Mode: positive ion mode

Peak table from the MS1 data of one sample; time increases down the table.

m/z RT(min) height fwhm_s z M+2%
661.670 3.99 6.4e4 2 - -
533.533 3.99 6.3e4 2 - -
533.330 3.99 5.3e4 2 1 -
532.341 3.99 5.1e4 2 - -
532.742 3.99 4.9e4 2 - -
533.733 3.99 4.3e4 2 - -
876.866 3.99 4.0e4 2 3 -
656.910 3.99 3.9e4 3 - -
529.138 3.99 2.9e4 2 - -
656.659 3.99 2.6e4 2 2 -
530.125 3.99 2.4e4 2 - -
532.943 3.99 2.3e4 2 - -
528.933 3.99 2.2e4 2 - -
529.337 3.99 1.9e4 2 - -
533.933 3.99 1.8e4 2 - -
534.728 3.99 1.7e4 2 - -
529.924 3.99 1.6e4 2 - -
878.521 3.99 1.0e4 2 3 -
664.158 3.99 9.8e3 1 - -
797.164 3.99 9.3e3 3 - -
648.649 3.99 9.2e3 2 - -
882.520 3.99 8.3e3 3 3 -
666.389 3.99 7.0e3 2 - -
884.887 3.99 6.7e3 2 - -
655.394 3.99 6.6e3 2 - -
870.206 3.99 4.8e3 1 - -
541.148 4.00 7.2e4 2 - -
541.548 4.00 7.1e4 2 - -
542.539 4.00 5.9e4 2 - -
891.536 4.00 5.3e4 2 3 -
667.916 4.00 4.5e4 2 - -
673.915 4.00 4.3e4 2 - -
534.529 4.00 3.4e4 2 - -
541.748 4.00 3.3e4 3 - -
542.739 4.00 2.9e4 2 - -
538.142 4.00 2.7e4 3 - -
537.740 4.00 2.7e4 2 - -
667.664 4.00 2.7e4 3 2 -
539.132 4.00 2.0e4 2 1 -
538.731 4.00 1.8e4 2 - -
659.401 4.00 1.4e4 2 - -
668.419 4.00 1.3e4 2 - -
648.398 4.00 1.2e4 2 - -
554.732 4.00 1.1e4 2 - -
669.409 4.00 8.9e3 1 - -
897.533 4.00 8.6e3 1 - -
675.893 4.00 8.5e3 1 - -
664.635 4.00 8.1e3 2 2 -
688.905 4.00 8.0e3 2 - -
797.272 4.00 6.9e3 3 - -
527.925 4.00 6.0e3 1 - -
538.509 4.00 4.6e3 2 - -
684.922 4.00 4.9e4 2 1 -
674.660 4.00 4.7e4 2 - -
550.555 4.00 4.5e4 2 - -
543.332 4.00 4.3e4 1 - -
537.940 4.00 4.0e4 2 - -
551.545 4.00 3.8e4 2 - -
546.545 4.00 3.5e4 2 - -
674.408 4.00 3.4e4 2 2 -
547.737 4.00 3.4e4 2 - -
543.131 4.00 3.4e4 1 - -
678.672 4.00 3.3e4 2 2 -
547.536 4.00 2.6e4 2 1 -
538.932 4.00 2.4e4 2 - -
563.537 4.00 1.7e4 2 - -
893.192 4.00 1.5e4 2 3 -
539.934 4.00 1.5e4 2 - -
669.156 4.00 1.3e4 2 - -
544.327 4.00 1.2e4 2 - -
688.656 4.00 1.2e4 2 - -
538.343 4.00 1.1e4 2 - -
675.161 4.00 1.1e4 1 - -
536.529 4.00 1.1e4 2 - -
899.556 4.00 1.0e4 3 - -
677.402 4.00 9.6e3 1 - -
539.334 4.00 9.4e3 1 - -
675.643 4.00 9.3e3 1 2 -
677.145 4.00 8.2e3 2 2 -
664.883 4.00 6.7e3 2 - -
678.391 4.00 6.2e3 1 - -
906.217 4.01 6.5e4 2 3 -
685.666 4.01 5.5e4 2 - -
546.748 4.01 5.3e4 2 - -
678.923 4.01 5.1e4 3 - -
685.414 4.01 4.4e4 2 2 -
555.348 4.01 3.6e4 2 - -
546.946 4.01 3.5e4 2 - -
547.937 4.01 2.3e4 2 1 -
550.749 4.01 1.9e4 2 - -
547.149 4.01 1.8e4 2 - -
907.869 4.01 1.7e4 2 3 -
670.410 4.01 1.5e4 3 - -
563.341 4.01 1.5e4 3 - -
926.544 4.01 1.3e4 2 - -
679.911 4.01 1.3e4 2 - -
680.165 4.01 1.2e4 2 - -
552.920 4.01 1.2e4 2 - -
670.660 4.01 1.0e4 2 - -
909.520 4.01 9.1e3 2 3 -
699.908 4.01 9.0e3 2 - -
556.120 4.01 7.8e3 2 - -
914.233 4.01 7.6e3 2 - -
559.358 4.02 7.0e4 2 - -
696.674 4.02 6.6e4 2 - -
920.890 4.02 5.8e4 2 3 -
555.551 4.02 5.6e4 2 - -
695.929 4.02 5.2e4 2 2 -
560.350 4.02 5.2e4 2 - -
555.753 4.02 4.8e4 2 - -
689.929 4.02 4.8e4 2 - -
556.544 4.02 3.9e4 2 - -
689.679 4.02 3.2e4 2 2 -
556.745 4.02 2.8e4 3 - -
556.341 4.02 2.7e4 2 - -
922.874 4.02 2.1e4 2 - -
555.955 4.02 2.1e4 2 - -
561.343 4.02 1.8e4 3 - -
923.205 4.02 1.7e4 2 - -
564.927 4.02 1.6e4 2 - -
924.189 4.02 1.5e4 2 3 -
690.433 4.02 1.5e4 2 - -
554.342 4.02 1.4e4 2 - -
560.550 4.02 1.4e4 2 - -
545.334 4.02 1.4e4 2 - -
681.414 4.02 1.3e4 2 - -
697.656 4.02 1.3e4 2 - -
688.419 4.02 1.2e4 3 - -
681.666 4.02 9.7e3 2 - -
688.149 4.02 9.5e3 2 - -
569.948 4.03 7.1e4 2 - -
564.558 4.03 6.9e4 2 - -
700.935 4.03 6.8e4 2 - -
706.934 4.03 6.5e4 2 2 -
707.680 4.03 6.4e4 2 - -
565.346 4.03 5.4e4 2 1 -
564.159 4.03 5.4e4 2 - -
565.549 4.03 3.9e4 2 - -
700.687 4.03 3.7e4 2 2 -
565.146 4.03 3.7e4 2 1 -
569.352 4.03 2.9e4 2 - -
937.549 4.03 2.8e4 2 - -
570.153 4.03 2.8e4 1 - -
701.436 4.03 2.5e4 3 - -
557.542 4.03 2.4e4 2 - -
581.150 4.03 2.4e4 2 - -
554.141 4.03 2.3e4 2 - -
708.181 4.03 2.0e4 2 - -
937.883 4.03 2.0e4 2 - -
710.164 4.03 2.0e4 1 2 -
710.411 4.03 1.9e4 1 1 -
557.744 4.03 1.8e4 2 - -
570.930 4.03 1.7e4 2 - -
699.410 4.03 1.6e4 2 - -
938.862 4.03 1.6e4 2 3 -
702.427 4.03 1.6e4 2 - -
697.905 4.03 1.6e4 2 - -
565.748 4.03 1.6e4 2 - -
699.156 4.03 1.5e4 2 - -
573.730 4.03 1.5e4 2 - -
943.583 4.03 1.4e4 3 - -
573.362 4.03 7.3e4 2 - -
950.240 4.03 7.3e4 2 3 -
711.943 4.03 5.6e4 2 - -
572.961 4.03 5.6e4 2 - -
577.165 4.03 4.8e4 2 - -
573.951 4.03 4.5e4 2 - -
574.354 4.03 4.1e4 2 - -
573.562 4.03 3.5e4 1 - -
711.690 4.03 3.4e4 2 2 -
578.157 4.03 3.1e4 2 - -
589.954 4.03 2.9e4 1 - -
953.875 4.03 2.7e4 2 - -
721.422 4.03 2.7e4 2 2 -
721.168 4.03 2.4e4 2 2 -
719.186 4.03 2.3e4 2 - -
566.552 4.03 2.3e4 2 - -
951.898 4.03 2.1e4 2 3 -
712.446 4.03 2.1e4 2 - -
713.184 4.03 1.9e4 1 - -
563.147 4.03 1.9e4 2 - -
692.421 4.03 1.9e4 4 - -
954.208 4.03 1.9e4 1 - -
719.668 4.03 1.5e4 2 2 -
703.679 4.03 1.5e4 2 - -
579.134 4.03 1.4e4 1 - -
582.957 4.04 7.4e4 2 - -
722.949 4.04 6.8e4 3 - -
581.765 4.04 6.8e4 2 - -
718.685 4.04 6.7e4 2 - -
574.154 4.04 5.8e4 2 - -
582.757 4.04 5.3e4 2 1 -
578.955 4.04 3.7e4 2 - -
598.757 4.04 3.7e4 2 - -
571.748 4.04 3.5e4 2 - -
586.964 4.04 3.4e4 2 - -
598.562 4.04 3.1e4 3 - -
562.945 4.04 2.6e4 2 - -
966.573 4.04 2.5e4 2 3 -
732.425 4.04 2.5e4 2 2 -
